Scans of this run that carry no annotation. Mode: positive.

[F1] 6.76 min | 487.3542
121.0990  100, 130.0950  76, 155.1159  91, 164.9310  62, 191.1781  91, 204.1539  97, 206.0030  71, 210.1188  82, 210.9729  85, 344.1547  71, 353.2514  79, 406.1534  68, 425.3363  62, 452.2496  71

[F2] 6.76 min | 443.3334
120.0832  4, 132.0607  5, 137.0926  4, 162.0896  5, 163.1504  4, 175.1507  4, 183.0118  6, 193.0638  7, 243.2087  6, 263.0346  6, 372.2831  4, 426.3569  4, 441.2824  5, 443.3307  100

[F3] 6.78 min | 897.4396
211.1526  8, 213.1669  10, 309.1912  7, 537.3220  10, 598.3452  9, 656.3617  7, 657.3679  11, 717.4012  12, 835.4606  13, 837.4291  14, 893.5171  8, 895.4495  7, 895.5639  8, 897.4484  100

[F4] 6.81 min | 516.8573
89.0591  93, 118.0989  44, 133.0850  49, 144.0796  71, 177.1134  93, 210.1209  81, 232.1281  65, 273.2029  41, 276.1530  54, 417.2371  100, 508.3436  57, 508.8565  88, 509.3516  70, 516.8571  88

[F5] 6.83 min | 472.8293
89.0623  81, 133.0831  84, 144.0769  32, 177.1111  59, 199.1259  43, 221.1382  41, 232.1279  34, 254.1501  45, 276.1536  46, 289.1476  28, 362.2229  62, 373.2175  100, 464.3165  84, 464.8143  33

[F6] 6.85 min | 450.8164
85.1001  32, 89.0604  48, 120.0885  32, 129.0228  31, 133.0874  100, 166.0900  78, 221.1165  35, 254.1431  76, 279.1990  47, 283.1842  41, 320.9583  31, 340.7020  33, 351.2075  48, 442.3007  74

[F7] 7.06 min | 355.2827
75.0255  4, 77.0060  9, 83.0891  5, 97.0997  3, 121.0681  3, 128.0693  3, 129.1007  4, 173.0949  3, 221.1516  6, 295.2808  5, 313.2932  7, 331.3036  22, 332.3002  6, 355.2846  100

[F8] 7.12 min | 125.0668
83.0560  58, 109.0396  49, 109.9895  100

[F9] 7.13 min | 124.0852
83.0597  3, 124.0871  100

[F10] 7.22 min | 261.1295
175.0639  66, 176.0631  24, 201.0897  9, 244.1091  15, 261.1303  100

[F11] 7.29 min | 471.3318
155.0231  10, 168.9670  6, 287.8669  6, 295.2295  5, 331.3235  7, 345.9893  6, 413.3274  10, 469.3207  5, 471.3315  100

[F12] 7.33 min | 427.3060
117.0941  5, 146.0807  5, 156.9966  6, 181.1212  6, 193.1555  5, 213.1535  5, 251.1037  5, 284.8159  5, 286.2775  5, 380.4129  5, 388.2524  5, 389.2950  7, 407.3055  5, 427.3087  100

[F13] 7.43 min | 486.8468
89.0611  76, 133.0848  81, 166.0867  100, 188.1023  41, 212.2545  36, 228.1721  36, 228.1995  40, 284.1788  40, 299.3033  65, 353.3650  36, 373.2264  39, 459.3885  39, 478.3376  46, 478.8382  70

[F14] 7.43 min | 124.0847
97.9981  3, 124.0861  100

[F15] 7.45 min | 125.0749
83.0629  70, 84.0432  27, 125.0726  100

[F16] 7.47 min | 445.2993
83.0878  7, 111.0710  6, 141.0652  5, 184.8901  6, 208.9655  9, 225.1869  6, 324.7923  8, 329.2496  7, 381.9458  5, 398.3209  8, 427.3548  5, 443.2936  10, 443.3504  12, 445.2972  100

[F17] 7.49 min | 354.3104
75.0297  8, 90.0453  11, 95.0224  8, 117.0718  19, 131.0891  27, 139.1537  8, 191.1490  10, 239.9881  8, 313.1791  9, 313.3004  25, 314.2986  9, 331.3007  100, 332.3043  25, 354.3146  18

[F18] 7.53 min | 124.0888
83.0564  2, 84.0444  2, 124.0872  100

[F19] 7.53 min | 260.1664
148.0704  3, 175.0638  9, 175.0967  5, 176.0664  3, 188.0648  3, 203.0340  6, 233.1115  6, 260.1667  100

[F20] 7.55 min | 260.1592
147.0680  25, 172.0850  18, 175.0621  100, 188.0735  23

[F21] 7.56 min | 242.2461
83.0868  7, 84.0798  19, 85.1003  12, 136.0806  12, 141.1644  9, 183.1748  8, 203.1414  9, 242.2470  100

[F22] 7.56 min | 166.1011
84.0614  6, 124.0859  60, 125.0730  20, 138.0993  7, 148.0885  8, 150.0667  7, 166.0974  100

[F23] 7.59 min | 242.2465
83.0863  3, 85.0991  2, 97.0972  2, 113.1341  2, 240.2105  2, 242.2500  100

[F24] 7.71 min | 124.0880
82.0649  2, 84.0422  2, 107.0633  2, 108.0810  2, 124.0869  100

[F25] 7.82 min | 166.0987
84.0430  8, 124.0867  78, 125.0750  16, 142.9664  7, 148.0857  6, 149.0882  7, 166.0981  100

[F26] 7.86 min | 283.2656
86.0640  62, 88.1143  48, 97.0670  60, 97.1048  62, 109.1030  100, 127.1112  57, 130.1217  83, 138.0753  52, 208.8847  69, 251.8167  74, 260.8847  67, 265.2573  69, 281.2993  45, 283.2666  90

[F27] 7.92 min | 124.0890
107.0614  1, 122.0785  1, 124.0865  100

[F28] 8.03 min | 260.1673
86.0944  2, 116.0530  2, 118.0629  3, 146.0599  1, 150.0631  2, 166.1518  3, 175.0630  11, 188.0649  2, 200.0929  2, 221.8870  1, 226.8939  2, 231.0919  1, 260.1652  100

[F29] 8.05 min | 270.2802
84.0896  11, 149.0664  5, 193.1241  6, 225.2512  5, 252.2030  5, 270.2766  100

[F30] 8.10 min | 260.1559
147.0668  17, 149.0694  11, 174.0568  28, 175.0632  100, 188.0599  20

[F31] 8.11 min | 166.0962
84.0434  11, 84.0642  7, 107.0614  7, 122.0690  6, 123.0928  11, 124.0875  100, 124.1116  6, 125.0742  5, 148.0890  16, 149.0846  6, 166.0980  84

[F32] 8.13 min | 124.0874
83.0607  2, 124.0870  100

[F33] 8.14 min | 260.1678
107.0587  12, 175.0625  100, 176.0702  24, 177.0670  36, 188.0601  13, 188.0735  15, 201.1301  14, 207.1627  11, 229.1352  15

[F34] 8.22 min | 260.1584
121.0862  25, 146.0618  37, 147.0648  26, 175.0615  75, 176.0640  100, 188.0693  21

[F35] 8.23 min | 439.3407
98.9828  17, 99.9898  5, 204.1749  4, 241.1540  4, 404.2599  3, 405.1812  3, 422.3988  4, 437.1813  4, 437.2388  5, 437.2869  6, 439.3385  100

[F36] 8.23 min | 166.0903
123.0777  4, 124.0871  100, 133.0414  4, 138.1143  7, 141.9572  5, 142.9657  4, 148.0807  3, 149.0828  4

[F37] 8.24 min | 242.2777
85.1032  100, 195.1421  86

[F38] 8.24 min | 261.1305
105.0703  12, 123.1195  10, 133.0532  12, 137.0804  12, 162.0726  25, 175.0623  34, 176.0694  26, 177.0677  12, 188.0728  57, 244.1722  13, 261.1333  100

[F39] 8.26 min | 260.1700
148.0720  9, 175.0640  100, 176.0669  16, 179.0269  7, 188.0702  14, 189.0823  7, 244.1723  12

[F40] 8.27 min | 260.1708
126.0464  19, 147.0694  32, 161.1081  15, 162.0540  13, 175.0610  100, 205.7833  12, 216.1516  14, 223.1113  15

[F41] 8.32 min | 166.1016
83.0594  6, 84.0423  8, 124.0536  8, 124.0878  100, 125.0844  20, 138.0539  6, 148.0873  22

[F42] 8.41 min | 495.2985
85.0407  9, 98.9785  13, 263.0986  12, 267.1778  6, 281.9113  7, 378.2737  6, 433.2386  9, 443.4246  8, 449.3539  5, 453.2385  5, 476.0142  12, 493.2136  6, 493.3618  6, 495.3057  100

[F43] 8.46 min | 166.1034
84.0463  7, 120.0823  5, 121.0629  5, 122.0794  6, 124.0876  100, 125.0838  9, 127.9315  9, 148.0863  6, 150.0672  8

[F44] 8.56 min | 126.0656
85.0393  7, 85.9921  7, 126.0661  100

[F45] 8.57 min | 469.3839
89.0573  6, 153.0874  9, 165.0898  6, 190.0983  7, 223.2060  5, 331.1176  6, 350.1718  9, 371.2064  8, 429.3041  6, 430.3951  7, 466.5367  16, 467.1979  6, 467.5359  11, 469.3826  100

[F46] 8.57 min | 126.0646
84.0414  10, 85.0278  4, 124.0894  6, 126.0647  100

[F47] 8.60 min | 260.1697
107.0611  12, 146.0577  12, 158.0953  11, 159.0426  10, 175.0642  100, 176.0660  15, 177.0746  21, 188.0736  24, 190.0824  27, 203.0917  10, 215.0911  10, 219.1661  10, 258.2406  10

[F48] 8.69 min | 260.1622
147.0708  2, 153.1019  2, 173.8763  1, 175.0618  15, 188.0717  4, 203.8800  1, 230.1376  3, 260.1656  100

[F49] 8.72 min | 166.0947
79.0559  2, 84.0482  4, 107.0599  4, 124.0881  56, 125.0700  6, 125.0923  5, 126.0668  4, 149.0941  3, 150.0656  3, 166.0972  100

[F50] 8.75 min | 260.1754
124.1124  8, 130.0702  10, 133.0491  12, 146.0631  26, 147.0670  27, 175.0630  100, 200.0971  18, 225.0825  17, 244.1267  9

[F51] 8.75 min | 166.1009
83.0612  6, 85.0258  3, 121.0766  4, 124.0871  79, 125.0867  10, 138.0654  2, 148.0858  7, 149.0732  6, 150.0444  4, 166.0978  100

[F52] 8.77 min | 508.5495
98.9834  7, 110.1033  11, 142.0264  9, 177.0170  13, 177.1134  6, 215.1366  7, 254.2559  19, 256.2621  24, 272.9995  7, 305.0676  8, 325.2939  7, 396.3076  7, 505.3744  8, 508.5438  100

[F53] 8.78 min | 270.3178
85.0989  11, 133.9825  8, 168.0656  5, 189.0755  9, 189.0995  7, 210.1567  8, 211.0473  5, 252.0726  7, 270.3138  100

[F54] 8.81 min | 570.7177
151.1105  12, 178.9889  12, 191.9563  13, 234.1752  11, 264.8574  12, 273.1860  14, 404.0559  11, 529.4285  13, 533.3146  12, 552.9849  11, 567.3918  13, 568.5605  14, 568.5856  16, 570.7137  100

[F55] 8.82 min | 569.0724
109.1010  34, 117.0885  30, 168.0408  34, 244.1714  42, 257.0862  41, 282.2670  39, 283.2816  44, 291.2163  32, 310.3142  100, 311.3075  71, 399.0147  32, 565.5680  56, 566.5709  55, 567.3528  36

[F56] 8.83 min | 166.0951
84.0466  10, 85.0285  3, 108.0429  3, 120.0886  3, 121.0779  3, 121.1004  3, 122.0736  3, 124.0864  90, 125.0754  3, 127.0456  2, 150.0703  5, 166.0978  100

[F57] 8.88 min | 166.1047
83.0586  8, 84.0432  9, 108.9528  5, 124.0868  100, 125.0935  5

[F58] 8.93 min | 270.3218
108.9878  42, 146.1824  55, 152.0893  83, 166.0548  47, 186.0585  49, 198.1261  47, 209.0711  60, 212.0209  43, 230.1437  100

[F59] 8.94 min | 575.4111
117.0897  36, 147.0518  12, 175.1298  15, 214.0943  10, 215.1463  11, 273.1859  18, 341.3321  12, 483.3556  10, 572.0272  22, 572.0640  10, 573.3609  17, 573.4193  15, 573.4958  10, 575.4146  100

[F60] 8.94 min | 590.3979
87.0432  13, 126.0756  14, 143.0676  13, 175.1356  20, 268.3141  15, 310.3058  46, 327.3334  18, 400.7584  16, 463.8712  13, 501.3616  14, 558.0349  14, 570.3984  23, 587.5499  15, 590.3995  100

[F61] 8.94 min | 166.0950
83.0626  5, 84.0455  7, 84.0806  3, 124.0540  3, 124.0863  74, 125.0737  3, 125.0920  7, 138.0263  3, 148.0920  6, 149.0759  3, 166.0978  100

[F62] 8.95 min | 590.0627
99.0780  17, 117.0912  22, 118.0920  11, 157.1003  9, 175.1317  17, 252.1052  12, 273.1938  10, 280.0631  9, 310.2293  10, 310.3065  28, 524.8631  12, 573.6972  12, 587.5437  20, 590.0643  100

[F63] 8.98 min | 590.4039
81.0324  18, 215.1456  20, 303.2070  9, 309.1764  10, 310.3090  44, 311.3213  9, 327.3270  10, 355.0731  9, 429.2790  10, 469.4610  10, 547.0729  9, 587.4296  12, 587.5558  10, 590.4011  100

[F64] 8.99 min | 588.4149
81.0307  68, 117.0920  100, 131.0984  88, 186.1008  58, 206.1447  56, 223.1232  53, 228.1399  61, 233.1796  74, 264.1547  58, 330.8813  54, 363.0625  67, 544.3362  89, 583.4146  58, 586.0476  77

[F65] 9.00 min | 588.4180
117.0915  100, 148.0398  53, 175.1317  60, 185.1359  60, 186.1244  90, 233.1812  98, 244.1195  53, 263.2009  62, 273.1691  53, 302.7127  66, 389.2823  57, 399.9348  72, 558.0489  55, 586.0408  90

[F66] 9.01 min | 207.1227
104.0380  4, 120.1171  5, 124.0876  11, 125.0722  5, 140.0528  4, 142.0886  4, 145.9832  4, 147.0901  5, 148.0920  12, 150.0663  3, 164.0845  5, 165.1144  65, 166.0981  14, 207.1239  100

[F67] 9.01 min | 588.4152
117.0902  95, 166.1172  31, 175.1334  69, 233.1698  39, 254.0529  35, 267.1681  28, 282.1899  31, 310.2095  27, 324.8098  27, 389.2459  35, 487.3330  43, 558.0138  100, 586.0515  87, 588.4194  41

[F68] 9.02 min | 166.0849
82.0654  4, 83.0586  4, 84.0455  10, 121.0857  3, 123.0540  2, 123.0938  3, 124.0295  3, 124.0868  100, 125.0739  6, 125.0901  5, 126.0734  3, 145.9891  2, 150.0692  5

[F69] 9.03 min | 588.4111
80.9459  32, 81.0306  77, 87.0450  66, 117.0866  100, 172.0089  41, 215.1463  40, 267.1741  41, 467.8155  47, 533.8038  42, 551.6174  38, 555.3726  33, 558.0233  78, 585.5637  56, 586.0487  65

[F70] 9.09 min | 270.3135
124.0509  7, 230.1320  6, 254.1298  8, 270.3148  100

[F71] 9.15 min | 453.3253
135.1166  10, 140.0661  7, 178.1330  9, 187.0367  100, 188.0384  9, 205.0258  7, 209.1193  10, 253.1197  7, 254.2501  8, 282.8193  10, 284.8250  11, 363.1420  6, 396.8427  12, 416.1899  7

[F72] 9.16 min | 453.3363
90.9744  6, 98.9850  6, 142.9379  6, 187.0382  45, 188.0751  5, 205.0304  6, 212.0420  7, 244.2224  6, 284.8131  12, 309.2186  9, 320.1202  5, 394.3185  4, 450.4011  5, 453.3299  100

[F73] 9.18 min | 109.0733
93.0399  6, 109.0764  100

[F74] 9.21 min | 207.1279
83.0565  9, 84.0412  11, 124.0872  25, 125.0689  16, 132.0808  10, 148.0844  24, 150.0670  47, 164.0962  15, 165.0776  20, 165.1141  100, 166.0989  36, 189.0979  8, 190.0969  8, 207.1246  94

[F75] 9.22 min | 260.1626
90.9763  1, 91.0524  1, 132.0686  1, 132.0829  1, 147.0662  2, 175.0641  22, 188.0708  6, 189.0806  2, 189.9570  2, 202.0812  1, 214.2538  1, 260.1643  100

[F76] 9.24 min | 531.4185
98.9873  6, 101.0703  100, 102.1247  6, 167.0681  5, 170.9114  5, 180.0882  5, 207.8704  5, 208.9017  8, 250.0799  7, 266.9868  5, 366.1953  5, 414.2120  7, 529.3661  12, 529.5113  5

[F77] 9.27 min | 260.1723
121.1023  12, 130.0660  11, 133.0511  15, 138.0651  11, 146.0623  11, 147.0688  33, 158.9692  12, 175.0636  100, 177.0657  12, 187.1252  17, 218.1242  10, 218.1513  25, 234.2408  21, 248.7609  14

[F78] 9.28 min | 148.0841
104.0477  5, 123.9646  28, 130.0249  14, 132.0590  4, 148.0869  100

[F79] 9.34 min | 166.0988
81.0442  1, 83.0606  1, 84.0459  6, 109.0068  1, 123.0968  1, 124.0875  62, 125.0490  1, 125.0763  4, 126.0645  1, 138.0974  1, 148.0837  3, 149.0861  3, 150.0660  1, 166.0975  100

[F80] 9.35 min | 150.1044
82.9461  5, 109.0693  5, 110.0817  9, 122.1002  5, 123.0935  5, 136.0946  4, 150.1034  100

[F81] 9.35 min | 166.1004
83.0616  3, 84.0470  2, 107.0651  2, 109.0759  2, 123.0765  2, 123.1010  2, 124.0878  73, 125.0726  7, 125.1030  1, 125.9542  2, 148.0883  9, 166.0982  100

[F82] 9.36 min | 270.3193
82.9441  4, 85.1022  7, 124.0783  7, 125.0606  5, 132.0669  4, 138.0860  7, 148.0832  9, 195.1423  6, 212.0829  6, 227.0500  5, 238.1950  8, 252.0259  4, 252.1521  6, 270.3157  100

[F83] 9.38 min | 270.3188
85.0999  100, 153.1636  56, 230.1415  50, 231.1384  34, 252.2572  38, 254.2082  48

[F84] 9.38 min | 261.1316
119.0724  8, 146.0608  5, 147.0691  18, 159.0551  9, 162.0510  7, 175.0630  71, 176.0645  14, 180.8722  6, 188.0702  24, 189.0739  7, 202.1082  5, 235.8808  7, 243.0954  8, 261.1309  100

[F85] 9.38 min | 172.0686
112.1114  5, 115.0526  6, 128.0451  6, 129.0796  4, 130.0605  100, 147.0547  6, 170.1090  4, 172.0706  30

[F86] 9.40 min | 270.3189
95.0871  4, 99.1145  5, 126.0061  5, 147.0875  4, 162.9049  4, 174.8132  5, 212.1174  5, 227.2590  3, 230.1394  3, 231.1163  4, 243.1203  5, 255.1298  3, 270.3184  100

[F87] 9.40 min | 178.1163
105.0561  71, 117.0398  58, 119.0866  58, 135.0954  74, 139.0895  100, 148.0789  68, 161.1059  63, 162.0782  63

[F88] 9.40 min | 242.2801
85.1003  85, 113.1311  46, 133.0748  59, 139.1269  62, 157.0660  62, 159.0823  51, 169.0883  59, 180.0790  54, 200.0911  64, 217.1449  100, 226.1843  85

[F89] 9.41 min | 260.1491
91.9777  12, 155.8324  11, 175.0638  100, 176.0495  15, 176.0702  21, 188.0704  20, 189.0756  19, 205.1215  10, 221.1082  15, 229.1338  12

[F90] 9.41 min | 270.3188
99.0794  5, 135.1132  5, 148.0893  7, 149.0746  4, 151.0135  3, 181.0861  3, 184.0732  5, 213.1049  4, 228.9669  3, 230.1442  11, 231.1200  5, 241.1158  3, 254.1795  4, 270.3165  100

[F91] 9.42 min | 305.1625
80.9475  58, 91.0527  100, 104.0065  71, 137.0869  95, 163.9115  47, 194.0978  55, 198.0962  82, 206.1900  66, 208.0825  47, 212.2302  50, 223.1036  50, 244.1560  55, 260.1230  82, 303.1376  100

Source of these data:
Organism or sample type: Homo sapiens
Acquired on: maXis impact HD
Method: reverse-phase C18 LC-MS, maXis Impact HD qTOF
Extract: 90% ethanol-water
Material: stool (fecal swab)
Title: American Gut Phase 1 - Metabolomics
Keywords: human, stool, fecal, metabolome
